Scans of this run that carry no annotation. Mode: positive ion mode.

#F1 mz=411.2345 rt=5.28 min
85.0325 : 82; 106.0879 : 62; 123.0391 : 60; 148.0535 : 60; 153.1257 : 60; 182.1346 : 71; 189.1273 : 80; 192.1404 : 184; 205.0897 : 67; 205.1216 : 58; 211.0882 : 100; 218.1548 : 309; 219.0941 : 69; 219.1237 : 93; 219.1609 : 166; 220.1715 : 144; 221.1130 : 71; 223.0679 : 84; 250.1381 : 67; 257.0460 : 111; 283.0337 : 62; 293.1559 : 60; 309.2301 : 62; 315.1608 : 73; 323.6743 : 58; 324.2826 : 84; 409.3186 : 87; 411.2392 : 999

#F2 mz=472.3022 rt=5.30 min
79.0564 : 91; 105.0737 : 138; 109.0997 : 125; 139.1486 : 138; 192.1266 : 91; 214.1204 : 91; 232.0586 : 101; 247.1280 : 122; 281.1729 : 999; 281.2106 : 142; 282.1725 : 101; 283.0254 : 91; 285.1721 : 122; 325.2102 : 108; 350.2139 : 105; 351.1269 : 213; 369.1426 : 209; 374.2225 : 98; 387.1467 : 270; 391.3080 : 101; 401.3167 : 91; 405.1549 : 425; 410.1838 : 111; 423.1973 : 91; 428.1716 : 216; 437.3432 : 111; 469.3107 : 169; 470.2609 : 182

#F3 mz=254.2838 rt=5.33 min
83.0831 : 38; 97.1016 : 32; 99.0888 : 35; 109.1028 : 44; 128.9861 : 33; 133.0810 : 27; 143.0823 : 27; 145.0999 : 39; 165.0884 : 27; 187.1148 : 32; 207.1156 : 43; 213.1059 : 38; 214.1196 : 642; 215.1248 : 30; 220.1161 : 43; 229.1211 : 118; 230.1135 : 80; 232.1284 : 84; 238.0546 : 27; 241.1219 : 58; 254.2831 : 999

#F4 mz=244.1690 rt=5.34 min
79.0523 : 43; 81.0703 : 384; 85.1058 : 26; 95.0897 : 27; 105.0696 : 47; 119.0245 : 38; 119.0479 : 999; 120.0519 : 119; 127.0738 : 22; 129.0887 : 22; 137.1297 : 23; 139.1108 : 28; 142.1147 : 27; 151.0776 : 21; 151.1463 : 28; 161.1232 : 21; 164.1050 : 470; 165.0737 : 23; 165.1101 : 32; 165.1246 : 45; 175.9987 : 21; 176.1081 : 167; 210.1919 : 22; 212.1005 : 39; 221.1195 : 29; 226.2124 : 65; 244.1686 : 366

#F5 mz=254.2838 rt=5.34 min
84.0795 : 25; 84.0920 : 23; 98.1055 : 15; 99.0423 : 19; 105.0734 : 15; 120.0500 : 14; 121.0927 : 27; 130.0719 : 19; 138.1009 : 18; 151.1470 : 36; 155.1487 : 17; 161.1331 : 39; 171.0781 : 19; 192.1350 : 25; 197.0455 : 15; 207.1371 : 18; 214.1198 : 338; 223.1713 : 22; 229.1242 : 48; 230.1201 : 22; 232.1320 : 27; 234.1425 : 20; 235.2052 : 19; 254.2859 : 999

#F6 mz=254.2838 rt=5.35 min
93.0694 : 13; 95.0811 : 13; 97.1011 : 20; 99.0732 : 15; 109.0303 : 14; 121.1003 : 12; 123.0786 : 19; 127.1131 : 13; 131.0654 : 21; 145.1052 : 13; 151.0099 : 14; 179.0925 : 14; 191.0765 : 13; 191.1703 : 14; 192.1382 : 42; 197.0773 : 20; 214.0268 : 14; 214.1190 : 339; 215.1237 : 37; 217.1923 : 30; 219.1301 : 26; 229.1223 : 19; 232.1297 : 25; 235.2046 : 20; 238.1295 : 16; 244.1101 : 17; 245.0682 : 13; 254.2838 : 999

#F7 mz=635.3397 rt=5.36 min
81.0697 : 42; 89.0573 : 59; 187.1272 : 42; 192.1382 : 122; 215.1271 : 52; 239.1421 : 43; 245.1379 : 83; 249.1079 : 49; 250.1145 : 57; 318.3061 : 46; 319.2191 : 90; 321.2315 : 48; 325.1360 : 48; 327.8204 : 48; 328.1905 : 51; 335.1402 : 47; 340.6695 : 42; 366.2212 : 42; 377.1841 : 48; 445.2575 : 57; 447.2393 : 111; 476.2406 : 45; 593.2975 : 49; 632.3619 : 94; 632.3939 : 119; 633.3636 : 219; 633.4179 : 79; 635.3379 : 999

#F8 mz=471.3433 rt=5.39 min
109.1087 : 396; 133.0609 : 297; 137.1463 : 531; 157.1013 : 468; 173.0812 : 324; 197.0836 : 342; 197.1299 : 288; 200.0870 : 315; 214.1224 : 801; 225.1653 : 288; 249.1911 : 351; 258.9934 : 495; 270.0892 : 324; 279.1962 : 441; 285.1842 : 324; 293.1968 : 315; 350.1774 : 387; 353.2457 : 342; 369.1447 : 657; 379.1950 : 378; 387.1565 : 963; 403.2422 : 297; 428.1811 : 333; 435.3230 : 333; 453.3330 : 720; 454.3433 : 999; 455.3618 : 405; 469.3174 : 828

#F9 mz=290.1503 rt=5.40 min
85.0654 : 95; 85.1005 : 46; 100.0751 : 62; 160.0781 : 87; 165.1274 : 62; 184.0694 : 49; 202.1721 : 51; 215.1421 : 79; 224.2137 : 54; 230.1521 : 51; 235.0338 : 54; 240.1970 : 49; 251.1317 : 54; 273.1857 : 103; 288.1995 : 54; 288.2927 : 119; 290.1538 : 999

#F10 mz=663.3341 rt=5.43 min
133.0925 : 28; 145.0972 : 30; 184.0753 : 37; 192.1367 : 42; 215.1286 : 32; 249.1065 : 80; 250.1144 : 35; 393.2309 : 45; 409.2269 : 28; 437.2143 : 43; 455.2703 : 29; 468.2279 : 28; 475.2281 : 120; 476.2370 : 51; 479.1827 : 29; 483.1657 : 29; 545.3187 : 29; 563.5170 : 32; 577.8337 : 37; 627.4237 : 27; 643.4012 : 29; 647.3451 : 28; 660.3766 : 37; 660.8654 : 32; 661.3090 : 31; 661.4004 : 60; 661.4210 : 64; 663.3345 : 999

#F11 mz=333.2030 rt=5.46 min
95.0838 : 74; 133.0795 : 135; 135.0119 : 58; 151.1231 : 123; 167.0669 : 89; 183.1423 : 86; 185.1349 : 70; 191.1022 : 74; 192.1423 : 107; 194.0631 : 110; 196.0062 : 83; 203.0428 : 64; 214.1631 : 92; 217.0930 : 64; 222.1023 : 61; 231.1438 : 52; 243.1462 : 89; 245.1091 : 74; 251.0541 : 58; 269.1785 : 64; 280.0581 : 64; 282.0791 : 61; 292.0686 : 58; 312.1948 : 80; 315.1902 : 67; 316.2029 : 67; 331.1853 : 187; 333.2050 : 999

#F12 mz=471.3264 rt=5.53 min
112.0734 : 70; 113.0639 : 63; 119.0468 : 156; 132.0243 : 70; 135.0708 : 55; 166.0782 : 105; 183.1017 : 59; 190.1667 : 55; 192.1367 : 417; 219.1605 : 57; 278.1013 : 103; 279.1495 : 103; 279.1992 : 185; 282.1859 : 826; 283.2181 : 57; 301.0866 : 61; 307.0067 : 57; 341.2644 : 67; 350.1339 : 63; 371.2638 : 61; 376.2385 : 61; 405.1647 : 67; 409.2920 : 61; 425.3493 : 57; 436.2296 : 76; 460.2477 : 76; 469.3074 : 198; 471.3257 : 999
